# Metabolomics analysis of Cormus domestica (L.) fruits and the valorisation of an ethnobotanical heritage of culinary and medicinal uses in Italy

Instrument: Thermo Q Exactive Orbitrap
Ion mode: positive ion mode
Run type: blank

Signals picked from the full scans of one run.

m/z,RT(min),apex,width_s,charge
139.9527,3.09,5.9e6,2,-
157.9633,3.09,4.4e6,2,-
148.9531,3.09,3.7e6,1,-
173.9772,3.09,2.9e6,1,-
141.9510,3.09,2.7e6,1,-
128.9795,3.10,3.2e6,2,-
144.9820,3.12,6.1e6,1,-
139.9527,3.12,4.6e6,1,-
171.9789,3.12,4.2e6,1,-
157.9633,3.12,3.4e6,1,-
148.9531,3.12,3.1e6,1,-
146.9801,3.12,2.8e6,1,-
130.1589,3.14,2.4e7,189,-
116.9857,3.14,1.4e7,2,-
135.9816,3.14,1.3e7,1,-
140.9522,3.14,1.1e7,2,-
144.9818,3.14,1.0e7,1,-
121.9659,3.14,1.0e7,1,-
149.9526,3.14,8.1e6,2,-
126.9812,3.14,8.0e6,1,-
112.9656,3.14,7.2e6,1,-
142.9491,3.14,6.2e6,2,1
137.9797,3.14,5.1e6,1,-
146.9800,3.14,4.9e6,1,-
123.9641,3.14,4.5e6,1,-
151.9494,3.14,4.5e6,2,1
114.9638,3.14,3.8e6,1,-
128.9794,3.14,3.7e6,1,-
103.9553,3.14,2.8e6,1,-
102.9701,3.18,2.8e6,6,-
130.1589,3.24,2.9e7,8,-
130.1589,3.30,2.2e7,1,-
102.9701,3.34,2.7e6,35,-
130.1589,3.38,2.5e7,10,-
116.9858,3.38,1.1e7,7,-
116.9858,3.47,1.1e7,3,-
116.9858,3.54,1.1e7,4,-
130.1589,3.58,2.8e7,8,-
130.1589,3.62,2.9e7,2,-
116.9858,3.62,1.2e7,7,-
